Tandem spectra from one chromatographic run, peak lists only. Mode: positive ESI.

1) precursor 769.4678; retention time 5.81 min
- [184.054] 78
- [336.244] 13
- [337.263] 35
- [338.262] 16
- [457.225] 11
- [474.372] 14
- [513.350] 20
- [514.354] 12
- [553.383] 10
- [611.333] 13
- [635.467] 23
- [636.470] 14
- [651.465] 12
- [653.478] 32
- [654.479] 20
- [669.469] 22
- [671.489] 100
- [672.491] 41
- [673.495] 11
- [733.442] 10
- [734.596] 36
- [735.599] 19
- [750.594] 23
- [751.445] 16
- [752.456] 12
- [766.653] 23
- [767.457] 17
- [769.467] 65

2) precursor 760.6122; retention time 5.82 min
- [144.079] 2
- [236.134] 13
- [480.365] 9
- [481.368] 3
- [498.376] 51
- [499.379] 16
- [500.384] 3
- [671.524] 2
- [758.594] 2
- [760.612] 100

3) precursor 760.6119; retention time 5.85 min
- [144.079] 2
- [236.134] 12
- [480.365] 10
- [481.370] 3
- [498.376] 50
- [499.379] 15
- [500.382] 3
- [671.524] 2
- [760.612] 100

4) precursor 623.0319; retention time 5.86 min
- [289.933] 5
- [331.944] 8
- [333.935] 4
- [351.949] 7
- [393.964] 14
- [395.960] 6
- [413.972] 12
- [415.965] 10
- [455.985] 15
- [457.981] 6
- [475.991] 16
- [477.985] 27
- [540.004] 90
- [541.009] 10
- [558.014] 28
- [623.032] 100

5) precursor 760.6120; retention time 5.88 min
- [144.079] 2
- [236.134] 12
- [480.365] 9
- [481.368] 3
- [498.376] 49
- [499.379] 16
- [500.384] 3
- [671.523] 2
- [760.612] 100

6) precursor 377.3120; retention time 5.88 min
- [93.041] 4
- [95.058] 4
- [107.058] 4
- [109.075] 3
- [121.075] 7
- [142.054] 8
- [149.109] 13
- [155.065] 4
- [157.079] 100
- [158.083] 13
- [159.095] 56
- [160.098] 8
- [171.096] 9
- [183.098] 5
- [185.113] 3
- [195.098] 4
- [197.113] 9
- [199.130] 3
- [209.116] 3
- [211.130] 4
- [225.147] 3
- [237.149] 5
- [249.147] 3
- [250.155] 4
- [251.162] 8
- [252.173] 8
- [253.181] 6
- [377.312] 84

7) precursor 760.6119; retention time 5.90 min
- [144.079] 2
- [236.134] 12
- [480.364] 9
- [481.368] 3
- [498.376] 49
- [499.379] 15
- [500.384] 3
- [671.523] 3
- [672.527] 1
- [758.594] 2
- [760.612] 100

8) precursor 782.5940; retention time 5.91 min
- [184.053] 5
- [393.294] 3
- [415.275] 6
- [695.525] 100
- [696.528] 47
- [697.533] 13
- [708.556] 14
- [709.559] 7
- [782.593] 66

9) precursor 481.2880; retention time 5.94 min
- [124.914] 1
- [186.086] 2
- [355.216] 41
- [356.219] 11
- [357.224] 2
- [373.226] 2
- [394.400] 2
- [461.201] 2
- [479.341] 3
- [481.288] 100

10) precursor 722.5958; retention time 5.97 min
- [95.058] 2
- [120.940] 3
- [144.080] 2
- [158.060] 3
- [184.053] 3
- [194.083] 3
- [236.133] 14
- [237.138] 2
- [366.293] 2
- [442.345] 6
- [458.343] 3
- [460.359] 39
- [461.363] 9
- [480.363] 4
- [498.376] 15
- [499.383] 5
- [507.400] 2
- [599.506] 7
- [600.508] 4
- [601.514] 2
- [609.452] 2
- [621.485] 8
- [622.487] 6
- [719.464] 4
- [719.637] 3
- [720.466] 4
- [720.576] 7
- [722.596] 100

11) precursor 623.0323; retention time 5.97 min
- [236.135] 7
- [289.929] 5
- [311.935] 5
- [331.941] 9
- [351.951] 5
- [353.945] 4
- [390.240] 10
- [393.963] 15
- [413.973] 10
- [415.967] 12
- [455.982] 15
- [457.980] 4
- [474.375] 12
- [475.988] 20
- [477.985] 30
- [540.004] 84
- [541.005] 10
- [558.015] 30
- [623.032] 100

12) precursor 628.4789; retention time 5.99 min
- [144.079] 2
- [162.091] 1
- [236.133] 16
- [237.138] 2
- [325.202] 1
- [372.231] 6
- [373.234] 1
- [390.241] 20
- [391.245] 5
- [456.364] 6
- [457.367] 2
- [474.375] 30
- [475.378] 10
- [476.379] 2
- [628.478] 100

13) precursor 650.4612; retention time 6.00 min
- [307.141] 4
- [369.232] 3
- [391.276] 3
- [547.394] 6
- [563.390] 100
- [564.394] 35
- [565.396] 7
- [576.422] 9
- [577.426] 4
- [591.384] 4
- [650.460] 27

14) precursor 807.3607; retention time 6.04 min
- [135.018] 30
- [184.055] 7
- [207.980] 5
- [247.079] 92
- [248.083] 11
- [359.138] 100
- [360.141] 17
- [361.144] 3
- [453.328] 3
- [471.195] 57
- [472.199] 15
- [583.250] 25
- [584.250] 8
- [695.305] 16
- [696.308] 7
- [807.360] 56

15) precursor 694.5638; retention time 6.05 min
- [148.074] 28
- [158.059] 65
- [176.072] 23
- [194.084] 81
- [245.210] 9
- [263.224] 21
- [313.264] 13
- [337.264] 22
- [340.276] 66
- [341.278] 20
- [364.276] 100
- [365.279] 26
- [414.314] 14
- [430.272] 9
- [432.326] 81
- [433.329] 30
- [438.316] 13
- [456.327] 42
- [457.329] 19
- [575.503] 20
- [576.508] 9
- [595.472] 47
- [596.474] 18
- [597.484] 14
- [599.503] 86
- [600.506] 22
- [692.510] 31
- [694.562] 72

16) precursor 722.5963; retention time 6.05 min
- [120.941] 2
- [144.080] 1
- [158.060] 2
- [194.083] 3
- [236.134] 14
- [237.137] 2
- [277.205] 2
- [364.276] 4
- [442.345] 5
- [456.329] 2
- [458.342] 3
- [460.358] 35
- [461.362] 9
- [462.366] 2
- [467.368] 5
- [468.373] 3
- [480.367] 3
- [498.376] 14
- [499.376] 5
- [507.402] 2
- [599.502] 4
- [600.510] 2
- [621.485] 6
- [622.489] 4
- [719.465] 3
- [720.471] 2
- [720.578] 4
- [722.595] 100

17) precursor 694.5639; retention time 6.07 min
- [102.028] 13
- [148.074] 25
- [158.059] 68
- [176.072] 22
- [194.084] 99
- [263.224] 18
- [313.263] 14
- [337.265] 29
- [340.276] 77
- [341.279] 13
- [364.277] 100
- [365.280] 28
- [414.315] 18
- [430.275] 11
- [432.327] 99
- [433.330] 28
- [438.314] 15
- [456.327] 49
- [457.332] 19
- [575.504] 16
- [576.509] 9
- [595.471] 24
- [596.478] 10
- [597.484] 10
- [599.502] 67
- [600.508] 20
- [692.511] 26
- [694.563] 79

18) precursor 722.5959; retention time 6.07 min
- [144.077] 1
- [158.060] 2
- [162.091] 2
- [184.054] 2
- [194.085] 3
- [236.134] 12
- [237.137] 2
- [364.277] 3
- [442.349] 5
- [443.349] 1
- [456.328] 1
- [458.340] 5
- [460.359] 35
- [461.362] 10
- [462.366] 2
- [467.370] 4
- [480.364] 4
- [498.376] 13
- [499.381] 4
- [599.503] 5
- [600.508] 2
- [621.488] 7
- [622.490] 4
- [719.461] 3
- [719.635] 2
- [720.465] 2
- [720.580] 5
- [722.595] 100

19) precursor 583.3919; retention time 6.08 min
- [81.003] 1
- [117.065] 4
- [121.077] 1
- [157.078] 2
- [157.100] 1
- [161.110] 1
- [175.109] 2
- [184.054] 3
- [186.105] 2
- [191.164] 2
- [233.160] 3
- [331.201] 3
- [332.199] 1
- [371.228] 1
- [389.246] 6
- [429.276] 2
- [447.285] 4
- [448.303] 1
- [467.366] 3
- [468.376] 1
- [487.314] 2
- [489.346] 2
- [503.311] 1
- [505.335] 3
- [506.332] 2
- [563.377] 3
- [581.413] 3
- [583.393] 100

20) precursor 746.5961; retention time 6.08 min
- [84.051] 8
- [102.027] 4
- [130.062] 26
- [184.054] 6
- [222.118] 16
- [236.137] 4
- [337.263] 3
- [429.255] 3
- [438.352] 7
- [484.358] 63
- [485.363] 22
- [486.367] 8
- [493.384] 7
- [533.418] 11
- [615.496] 7
- [633.448] 22
- [634.450] 5
- [635.464] 3
- [651.461] 5
- [657.508] 47
- [658.512] 22
- [659.512] 6
- [670.541] 8
- [671.537] 5
- [700.594] 8
- [731.427] 10
- [744.579] 32
- [746.594] 100

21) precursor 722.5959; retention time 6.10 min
- [120.941] 2
- [144.079] 2
- [158.059] 2
- [179.123] 2
- [184.054] 2
- [194.084] 3
- [236.134] 11
- [277.203] 2
- [364.275] 3
- [366.292] 2
- [442.348] 5
- [458.344] 4
- [460.360] 34
- [461.364] 12
- [467.369] 2
- [480.367] 4
- [498.375] 14
- [499.379] 5
- [599.504] 4
- [600.508] 3
- [621.486] 7
- [622.489] 4
- [627.463] 3
- [719.466] 3
- [719.629] 2
- [720.469] 2
- [720.579] 4
- [722.595] 100

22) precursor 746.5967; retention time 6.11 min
- [84.051] 8
- [102.027] 6
- [130.062] 27
- [184.054] 6
- [222.118] 15
- [337.262] 5
- [427.236] 4
- [438.356] 5
- [466.347] 4
- [484.360] 65
- [485.362] 22
- [486.369] 4
- [493.387] 11
- [533.419] 6
- [615.502] 4
- [633.451] 13
- [649.448] 6
- [651.460] 4
- [657.507] 52
- [658.511] 27
- [659.517] 4
- [670.539] 9
- [671.544] 6
- [700.590] 6
- [701.597] 4
- [731.425] 7
- [744.577] 33
- [746.596] 100

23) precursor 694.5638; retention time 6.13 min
- [102.027] 10
- [130.062] 6
- [148.074] 19
- [158.059] 58
- [159.062] 6
- [176.071] 26
- [194.084] 89
- [195.087] 6
- [263.222] 12
- [313.263] 10
- [318.267] 9
- [337.264] 23
- [340.275] 68
- [341.278] 17
- [364.276] 100
- [365.279] 27
- [414.315] 12
- [432.326] 90
- [433.330] 25
- [438.317] 14
- [456.327] 49
- [457.330] 14
- [575.504] 13
- [576.510] 8
- [597.485] 7
- [599.501] 46
- [600.507] 12
- [694.562] 74

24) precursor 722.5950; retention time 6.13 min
- [144.078] 2
- [158.060] 3
- [162.092] 1
- [194.083] 3
- [236.134] 13
- [237.137] 1
- [364.277] 3
- [366.292] 2
- [442.347] 5
- [443.348] 2
- [456.327] 2
- [458.343] 3
- [460.359] 38
- [461.362] 10
- [462.364] 2
- [480.366] 3
- [481.370] 1
- [498.375] 13
- [499.377] 4
- [599.506] 3
- [600.505] 2
- [621.486] 6
- [622.493] 3
- [627.463] 2
- [719.469] 3
- [719.627] 2
- [720.581] 4
- [722.596] 100

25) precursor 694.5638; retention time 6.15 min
- [95.057] 5
- [102.027] 9
- [114.030] 7
- [130.062] 6
- [148.074] 21
- [158.059] 56
- [176.072] 20
- [194.084] 86
- [195.086] 6
- [263.224] 9
- [313.262] 10
- [318.268] 10
- [337.264] 18
- [340.275] 69
- [341.279] 14
- [364.276] 100
- [365.279] 26
- [414.316] 12
- [432.326] 86
- [433.330] 24
- [438.317] 16
- [456.327] 45
- [457.331] 15
- [575.501] 17
- [576.508] 8
- [599.502] 38
- [600.508] 13
- [694.563] 72

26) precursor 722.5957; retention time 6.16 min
- [120.941] 1
- [144.079] 2
- [158.059] 2
- [194.083] 3
- [236.134] 12
- [237.140] 1
- [364.278] 3
- [366.288] 3
- [442.346] 4
- [443.351] 2
- [456.326] 2
- [458.343] 4
- [460.359] 38
- [461.362] 11
- [462.363] 2
- [480.365] 5
- [498.375] 13
- [499.377] 4
- [500.385] 1
- [599.501] 3
- [600.507] 2
- [621.485] 5
- [622.490] 2
- [627.465] 1
- [719.473] 2
- [720.467] 1
- [720.580] 4
- [722.595] 100

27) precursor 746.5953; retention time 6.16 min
- [84.051] 10
- [102.028] 6
- [130.062] 26
- [184.054] 4
- [186.092] 3
- [222.117] 17
- [236.135] 2
- [438.352] 6
- [439.356] 2
- [466.347] 4
- [484.361] 67
- [485.364] 23
- [486.371] 8
- [493.383] 3
- [599.504] 3
- [633.451] 7
- [634.460] 2
- [635.464] 2
- [651.463] 3
- [657.508] 55
- [658.512] 29
- [659.517] 6
- [670.543] 8
- [671.541] 4
- [700.590] 7
- [701.589] 4
- [744.579] 32
- [746.596] 100

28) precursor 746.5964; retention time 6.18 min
- [84.051] 7
- [102.027] 5
- [130.062] 30
- [131.065] 2
- [184.055] 4
- [186.094] 3
- [222.118] 20
- [236.134] 3
- [415.274] 3
- [438.354] 6
- [439.359] 2
- [466.350] 4
- [484.360] 67
- [485.364] 22
- [486.372] 4
- [487.373] 2
- [633.449] 3
- [651.459] 3
- [657.509] 58
- [658.512] 28
- [659.516] 5
- [670.539] 8
- [671.543] 5
- [700.591] 9
- [701.594] 3
- [731.429] 2
- [744.578] 35
- [746.596] 100

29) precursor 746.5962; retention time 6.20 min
- [84.052] 9
- [102.028] 6
- [130.062] 31
- [131.064] 2
- [184.055] 4
- [186.092] 3
- [222.116] 19
- [223.119] 2
- [337.265] 3
- [377.256] 2
- [415.276] 3
- [438.353] 6
- [439.357] 3
- [466.349] 3
- [484.360] 66
- [485.363] 20
- [486.368] 6
- [599.505] 3
- [651.464] 3
- [657.508] 74
- [658.511] 34
- [659.513] 8
- [670.538] 15
- [671.543] 6
- [700.589] 7
- [701.599] 3
- [744.577] 50
- [746.595] 100

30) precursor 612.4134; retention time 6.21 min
- [81.002] 2
- [107.058] 1
- [117.065] 7
- [157.080] 2
- [175.113] 5
- [184.054] 1
- [186.099] 1
- [191.160] 1
- [197.095] 1
- [233.160] 2
- [234.164] 1
- [264.168] 1
- [313.186] 2
- [317.198] 1
- [331.199] 3
- [371.234] 1
- [389.244] 5
- [390.250] 2
- [429.280] 1
- [447.288] 6
- [448.302] 1
- [505.328] 5
- [515.364] 1
- [545.360] 1
- [563.373] 3
- [564.385] 2
- [609.413] 1
- [612.412] 100

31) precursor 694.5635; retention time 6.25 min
- [102.027] 12
- [114.028] 8
- [130.062] 5
- [148.074] 20
- [158.059] 56
- [159.063] 4
- [176.072] 21
- [194.083] 87
- [195.087] 8
- [263.223] 5
- [294.267] 5
- [313.263] 10
- [318.268] 7
- [337.263] 15
- [340.275] 70
- [341.279] 16
- [364.276] 100
- [365.280] 24
- [414.315] 10
- [432.326] 81
- [433.330] 22
- [438.315] 12
- [456.327] 42
- [457.331] 15
- [575.499] 12
- [576.504] 6
- [599.503] 17
- [694.563] 56

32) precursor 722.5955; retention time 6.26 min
- [144.079] 2
- [158.060] 3
- [194.083] 3
- [236.134] 12
- [237.135] 1
- [364.276] 4
- [366.292] 3
- [442.349] 5
- [443.349] 1
- [456.328] 2
- [458.343] 4
- [460.359] 37
- [461.362] 10
- [462.364] 2
- [480.364] 4
- [498.376] 13
- [499.379] 5
- [599.504] 2
- [621.487] 3
- [622.485] 1
- [635.452] 2
- [719.468] 1
- [720.578] 3
- [722.596] 100

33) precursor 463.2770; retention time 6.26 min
- [355.215] 38
- [356.219] 9
- [357.222] 1
- [373.227] 1
- [463.277] 100

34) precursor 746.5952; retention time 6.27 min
- [84.051] 8
- [102.028] 4
- [130.061] 28
- [186.093] 4
- [222.117] 16
- [223.119] 3
- [415.276] 3
- [438.354] 7
- [466.349] 5
- [484.360] 61
- [485.363] 22
- [486.370] 7
- [498.376] 4
- [599.502] 4
- [651.459] 3
- [657.507] 98
- [658.511] 37
- [659.512] 9
- [670.537] 16
- [671.547] 7
- [700.590] 6
- [701.588] 4
- [744.577] 58
- [746.596] 100

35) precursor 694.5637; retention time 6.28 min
- [102.027] 11
- [114.029] 9
- [130.062] 6
- [148.074] 22
- [158.059] 63
- [159.064] 6
- [176.071] 26
- [194.084] 99
- [195.087] 8
- [263.223] 5
- [313.262] 12
- [318.268] 7
- [337.264] 16
- [338.267] 5
- [340.275] 70
- [341.279] 19
- [364.276] 100
- [365.279] 26
- [414.315] 14
- [432.326] 83
- [433.329] 26
- [438.316] 14
- [456.327] 48
- [457.330] 15
- [575.503] 16
- [576.509] 7
- [599.503] 15
- [694.563] 63

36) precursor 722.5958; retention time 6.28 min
- [144.079] 2
- [158.059] 2
- [194.083] 3
- [236.134] 14
- [237.137] 1
- [364.277] 3
- [366.293] 2
- [442.348] 6
- [443.349] 2
- [456.328] 2
- [458.341] 3
- [460.359] 36
- [461.362] 10
- [462.366] 2
- [480.365] 4
- [481.369] 1
- [498.376] 14
- [499.378] 4
- [599.502] 1
- [621.485] 2
- [720.578] 3
- [722.595] 100

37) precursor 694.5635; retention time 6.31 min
- [102.028] 12
- [114.029] 8
- [130.062] 5
- [148.074] 21
- [158.059] 64
- [159.063] 5
- [176.072] 24
- [194.084] 89
- [195.086] 8
- [263.223] 5
- [294.267] 5
- [313.263] 10
- [318.268] 9
- [337.264] 15
- [340.275] 70
- [341.278] 16
- [364.276] 100
- [365.279] 26
- [414.316] 13
- [432.326] 81
- [433.329] 22
- [438.316] 13
- [456.327] 46
- [457.331] 14
- [575.501] 15
- [576.507] 7
- [599.503] 12
- [694.564] 60

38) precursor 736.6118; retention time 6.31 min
- [144.079] 2
- [236.134] 12
- [237.137] 1
- [456.364] 5
- [457.366] 2
- [474.375] 34
- [475.378] 10
- [476.380] 2
- [480.366] 4
- [481.367] 1
- [498.375] 13
- [499.378] 4
- [500.389] 2
- [599.504] 2
- [646.510] 1
- [734.593] 2
- [736.611] 100

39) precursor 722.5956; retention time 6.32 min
- [144.078] 1
- [158.059] 3
- [194.084] 3
- [236.134] 12
- [237.138] 2
- [364.276] 4
- [365.280] 1
- [366.291] 3
- [442.347] 5
- [443.351] 2
- [456.326] 2
- [458.343] 4
- [459.346] 1
- [460.359] 38
- [461.361] 11
- [462.364] 2
- [480.365] 5
- [498.376] 14
- [499.378] 5
- [599.503] 2
- [621.484] 2
- [622.493] 1
- [720.579] 3
- [722.595] 100

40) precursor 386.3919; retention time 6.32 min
- [95.057] 7
- [105.043] 8
- [109.074] 4
- [324.351] 7
- [338.369] 42
- [339.371] 12
- [350.368] 19
- [351.373] 5
- [368.380] 100
- [369.383] 19
- [386.389] 4

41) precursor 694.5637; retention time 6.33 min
- [102.027] 10
- [114.029] 8
- [130.062] 6
- [148.074] 21
- [158.059] 59
- [159.062] 5
- [176.072] 23
- [194.084] 90
- [195.087] 7
- [263.223] 5
- [294.268] 5
- [313.263] 11
- [318.268] 7
- [337.264] 15
- [340.275] 71
- [341.279] 16
- [364.276] 100
- [365.279] 25
- [414.315] 13
- [432.326] 79
- [433.329] 20
- [438.316] 12
- [456.327] 43
- [457.331] 13
- [575.503] 15
- [576.505] 6
- [599.502] 12
- [694.563] 59

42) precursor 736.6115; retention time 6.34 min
- [144.079] 2
- [162.091] 1
- [236.134] 11
- [237.137] 1
- [456.364] 4
- [457.368] 1
- [472.359] 1
- [474.375] 32
- [475.378] 10
- [476.383] 2
- [480.365] 3
- [481.365] 1
- [498.376] 13
- [499.380] 4
- [500.386] 2
- [599.503] 2
- [734.595] 1
- [736.611] 100

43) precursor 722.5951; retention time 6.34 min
- [144.079] 2
- [148.074] 1
- [158.059] 4
- [176.072] 2
- [194.083] 6
- [236.134] 14
- [364.276] 7
- [365.282] 2
- [366.292] 6
- [442.349] 6
- [443.350] 2
- [456.327] 4
- [458.342] 6
- [459.348] 2
- [460.359] 38
- [461.363] 11
- [462.365] 1
- [480.364] 4
- [481.366] 2
- [498.375] 15
- [499.379] 4
- [599.503] 3
- [601.521] 2
- [621.485] 4
- [622.487] 2
- [719.462] 2
- [720.580] 7
- [722.595] 100

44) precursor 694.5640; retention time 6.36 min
- [102.028] 13
- [114.029] 9
- [130.062] 5
- [148.074] 21
- [158.059] 62
- [159.063] 6
- [176.072] 25
- [194.084] 94
- [195.088] 8
- [294.267] 5
- [313.263] 11
- [318.269] 9
- [337.265] 16
- [340.275] 68
- [341.278] 17
- [364.276] 100
- [365.280] 27
- [366.284] 4
- [414.314] 12
- [432.326] 79
- [433.329] 24
- [438.316] 12
- [456.327] 45
- [457.330] 13
- [575.502] 14
- [576.505] 6
- [599.502] 9
- [694.563] 59

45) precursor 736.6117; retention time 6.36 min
- [144.079] 2
- [236.134] 11
- [237.137] 1
- [456.364] 4
- [457.368] 2
- [474.375] 34
- [475.378] 9
- [476.381] 2
- [480.366] 4
- [481.368] 1
- [498.376] 12
- [499.379] 4
- [500.388] 2
- [599.504] 2
- [734.596] 1
- [736.612] 100

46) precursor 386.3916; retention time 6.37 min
- [81.040] 7
- [95.058] 9
- [105.042] 4
- [109.075] 8
- [123.093] 6
- [324.352] 10
- [325.361] 3
- [338.368] 52
- [339.370] 14
- [350.368] 20
- [351.368] 4
- [368.380] 100
- [369.384] 33
- [370.389] 4
- [386.389] 9

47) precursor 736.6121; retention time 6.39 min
- [144.079] 2
- [162.091] 1
- [236.134] 14
- [237.136] 1
- [456.364] 6
- [457.368] 2
- [474.375] 39
- [475.379] 11
- [476.381] 2
- [480.366] 5
- [481.367] 1
- [498.376] 15
- [499.379] 4
- [500.388] 2
- [599.503] 1
- [736.612] 100

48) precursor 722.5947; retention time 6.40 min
- [120.941] 6
- [158.060] 25
- [176.072] 13
- [194.083] 44
- [236.134] 13
- [337.263] 8
- [364.276] 48
- [365.280] 14
- [366.291] 36
- [367.298] 9
- [438.315] 6
- [442.349] 7
- [456.325] 25
- [457.331] 8
- [458.342] 43
- [459.346] 12
- [460.359] 38
- [461.362] 9
- [498.376] 15
- [599.501] 13
- [600.505] 7
- [601.520] 8
- [621.485] 22
- [622.488] 11
- [719.467] 9
- [720.473] 7
- [720.580] 36
- [722.595] 100

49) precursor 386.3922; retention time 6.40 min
- [83.055] 3
- [95.055] 15
- [109.075] 4
- [112.085] 4
- [123.055] 3
- [133.079] 4
- [324.353] 13
- [338.369] 47
- [339.373] 16
- [340.373] 4
- [350.372] 22
- [351.380] 6
- [368.379] 100
- [369.384] 30
- [370.385] 3
- [386.397] 5

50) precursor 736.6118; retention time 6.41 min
- [144.079] 2
- [236.133] 14
- [237.137] 2
- [456.364] 5
- [457.368] 2
- [474.375] 37
- [475.379] 10
- [476.380] 2
- [480.365] 4
- [481.368] 1
- [498.376] 15
- [499.380] 5
- [500.388] 2
- [736.611] 100

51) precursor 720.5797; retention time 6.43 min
- [120.941] 13
- [148.073] 18
- [158.060] 64
- [176.072] 17
- [194.084] 82
- [236.133] 19
- [337.265] 15
- [339.279] 15
- [364.276] 100
- [365.279] 26
- [366.291] 65
- [367.297] 15
- [438.317] 15
- [440.333] 15
- [456.328] 45
- [458.343] 85
- [459.346] 28
- [460.358] 44
- [461.360] 15
- [498.375] 19
- [599.502] 43
- [600.510] 16
- [601.518] 18
- [621.486] 51
- [622.488] 22
- [717.548] 50
- [718.555] 16
- [720.579] 86

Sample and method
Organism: Boletus fibrillosus
Instrument: impact HD
Study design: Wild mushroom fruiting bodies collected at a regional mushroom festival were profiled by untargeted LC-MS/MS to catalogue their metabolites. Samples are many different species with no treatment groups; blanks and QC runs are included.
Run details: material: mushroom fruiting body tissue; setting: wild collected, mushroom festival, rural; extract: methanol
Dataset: Mount Pisgah Mushrooms 2019 Samples
Keywords: Mushrooms, Mount Pisgah
